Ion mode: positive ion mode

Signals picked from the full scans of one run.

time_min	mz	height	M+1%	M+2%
4.29	245.026	9.3e5	-	-
4.29	205.034	4.7e5	-	-
4.32	470.094	6.9e6	14	-
4.32	475.050	9.4e5	19	-
4.34	759.571	5.4e5	-	-
4.39	83.060	5.5e5	-	-
4.42	240.071	2.2e6	8	-
4.42	732.553	1.9e6	-	-
4.42	469.098	1.8e6	-	-
4.42	628.173	1.5e6	18	-
4.42	618.146	7.6e5	30	-
4.42	511.121	7.1e5	22	-
4.42	121.084	4.9e5	-	-
4.42	584.184	4.7e5	-	-
4.42	783.571	4.5e5	-	-
4.44	220.118	3.7e6	10	-
4.44	464.161	1.4e6	12	-
4.44	454.134	8.4e5	23	-
4.44	784.583	6.8e5	49	-
4.44	442.136	4.5e5	-	-
4.47	126.101	7.9e5	-	-
4.47	201.087	7.9e5	9	-
4.49	166.086	2.1e7	10	-
4.49	410.109	2.6e6	15	3
4.49	397.113	8.2e5	-	-
4.49	245.095	5.4e5	-	-
4.52	176.113	4.3e7	0	-
4.52	129.105	1.8e7	-	-
4.52	120.081	6.8e6	-	-
4.52	175.110	3.8e6	-	-
4.52	398.109	2.9e6	-	-
4.52	172.106	2.1e6	4	9
4.52	128.101	1.5e6	-	-
4.54	148.060	2.0e6	-	-
4.57	166.086	1.7e7	-	-
4.57	586.200	1.3e6	-	-
4.59	576.172	6.9e5	-	-
4.59	289.091	4.6e5	-	-
4.59	296.114	4.4e5	-	-
4.61	568.189	4.6e5	-	-
4.66	148.060	2.5e6	-	-
4.69	409.113	6.4e5	-	-
4.71	428.120	9.3e6	14	-
4.71	427.124	2.5e6	-	-
4.76	206.066	9.2e5	8	-
4.84	433.075	2.1e6	16	-
4.84	558.145	4.6e5	26	-
4.86	148.060	2.8e6	6	-
4.86	132.102	2.5e6	-	-
4.86	432.079	5.5e5	-	-
5.04	247.092	7.9e5	-	-
5.06	132.102	1.3e7	-	-
5.06	173.092	8.2e6	7	1
5.06	100.112	5.5e5	-	-
5.11	524.178	9.5e5	21	-
5.11	308.097	6.3e5	-	-
5.14	542.189	2.4e6	21	5
5.14	92.110	1.7e6	-	-
5.14	549.206	1.2e6	16	6
5.14	541.192	6.0e5	-	-
5.14	531.195	5.9e5	-	-
5.17	132.102	1.5e7	-	-
5.17	139.119	1.2e7	-	-
5.29	584.199	5.0e5	-	-
5.44	204.123	1.3e6	10	-
5.54	127.062	5.4e5	-	-
5.57	118.086	1.7e6	-	-
5.57	124.087	6.3e5	-	-
5.59	120.066	1.6e6	-	-
5.62	86.096	5.4e6	-	-
5.62	173.056	1.9e6	-	-
5.64	132.102	2.1e7	-	-
5.64	162.076	1.4e6	8	-
5.64	304.150	1.2e6	14	-
5.64	311.167	6.8e5	-	-
5.64	130.159	4.6e5	-	-
5.72	420.149	5.6e5	-	-
5.74	132.102	2.3e7	0	1
5.74	133.105	1.6e6	7	-
5.74	263.076	1.1e6	13	-
5.79	139.119	1.9e7	-	-
5.79	86.096	6.0e6	5	-
5.79	92.110	3.5e6	-	-
5.79	138.116	9.3e5	-	-
5.84	102.055	4.4e6	-	-
5.84	148.061	9.0e5	-	-
5.87	176.114	3.9e6	-	-
5.87	118.086	2.0e6	-	-
5.94	102.055	7.4e6	-	-
5.94	277.102	4.5e5	-	-
5.96	120.066	9.8e6	-	-
5.96	205.097	3.6e6	-	-
5.96	192.050	9.3e5	9	-
5.96	292.113	7.5e5	12	-
5.96	205.082	5.0e5	9	-
5.99	188.071	3.5e6	12	-
5.99	138.076	7.9e5	-	-
6.04	118.086	1.8e6	-	-
6.04	109.063	9.1e5	-	-
6.04	199.108	8.1e5	-	-
6.04	104.053	4.6e5	-	-
6.06	156.072	2.3e7	-	-
6.06	150.058	8.3e6	6	6
6.06	138.049	6.4e6	-	-
6.06	133.032	3.8e6	6	-
6.06	158.068	1.0e6	-	-
6.06	155.069	1.0e6	-	-
6.06	530.152	1.0e6	19	-
6.06	216.134	9.8e5	-	-
6.06	512.142	5.2e5	20	-
6.09	120.066	1.0e7	4	1
6.09	203.103	8.9e6	9	1
6.09	124.087	6.8e5	-	-
6.09	104.071	6.4e5	-	-
6.11	233.077	8.1e5	-	-
6.16	125.071	5.3e5	-	-
6.19	102.055	1.1e7	4	1
6.19	132.102	5.2e6	-	-
6.19	100.112	7.5e5	-	-
6.21	222.097	6.3e5	9	-
6.31	159.077	6.3e5	6	-
6.36	102.055	7.6e6	-	-
6.44	166.107	5.3e5	7	-
6.52	120.066	4.1e6	-	-
6.54	132.102	3.2e6	-	-
6.57	178.123	6.4e5	13	-
6.57	124.087	5.0e5	-	-
6.62	102.128	4.7e5	7	-
6.64	100.112	6.8e5	-	-
6.72	307.113	1.4e6	12	2
6.74	158.154	5.4e5	10	-
6.74	401.049	4.4e5	-	-
6.87	120.066	4.9e6	-	-
6.92	124.100	3.6e6	-	-
6.92	77.091	8.6e5	-	-
6.95	118.086	4.7e6	-	-
7.00	230.186	2.0e6	12	-
7.02	100.112	4.4e5	-	-
7.05	88.112	9.3e5	5	-
7.10	122.084	1.3e7	-	-
7.12	165.051	1.1e6	6	16
7.12	241.154	5.6e5	14	-
7.12	501.063	4.5e5	20	-
7.15	170.129	9.8e5	8	-
7.17	479.081	1.5e6	16	4
7.17	594.145	5.5e5	24	-
7.17	573.205	5.0e5	19	-
7.20	116.071	6.5e7	0	-
7.20	122.084	1.4e7	-	-
7.20	474.126	5.0e6	15	5
7.20	456.115	4.1e6	15	4
7.20	117.074	3.8e6	3	-
7.20	554.151	2.0e6	21	3
7.20	70.065	1.6e6	-	-
7.20	473.129	1.2e6	-	-
7.20	572.162	1.2e6	23	5
7.20	438.104	1.2e6	14	-
7.20	455.118	1.0e6	-	-
7.20	687.224	1.0e6	30	8
7.20	75.075	6.7e5	-	-
7.20	461.070	5.9e5	15	-
7.20	121.081	5.4e5	-	-
7.20	553.154	4.5e5	-	-
7.20	693.239	4.3e5	-	-
7.22	139.050	2.3e6	6	-
7.22	396.093	1.8e6	14	3
7.22	511.158	4.6e5	22	-
7.25	462.124	2.8e6	22	3
7.25	405.113	6.6e5	19	-
7.25	157.061	4.6e5	-	-
7.27	364.087	2.4e6	15	-
7.27	347.060	1.3e6	14	-
7.27	468.137	5.7e5	-	-
7.27	116.067	4.4e5	-	-
7.32	247.092	1.7e6	10	-
7.35	182.081	5.9e6	-	-
7.35	130.068	4.6e5	-	-
7.40	104.071	6.0e5	6	-
7.42	192.108	1.8e7	-	-
7.42	182.081	1.1e7	10	1
7.42	442.099	3.6e6	16	-
7.42	174.085	3.3e6	-	-
7.42	145.100	2.9e6	-	-
7.42	165.055	2.3e6	10	-
7.42	136.076	2.2e6	9	-
7.42	191.105	1.2e6	-	-
7.42	130.068	9.3e5	-	-
7.42	447.054	7.3e5	15	-
7.42	188.101	6.6e5	-	-
7.42	127.076	5.3e5	-	-
7.45	118.086	3.1e6	-	-
7.45	122.081	3.1e6	4	-
7.45	454.177	1.7e6	12	3
7.45	424.088	1.1e6	16	-
7.45	444.149	9.6e5	22	6
7.45	441.103	9.2e5	-	-
7.45	262.092	5.8e5	18	-
7.50	263.076	1.2e7	11	2
7.50	378.139	4.0e6	16	3
7.50	189.087	7.9e5	10	-
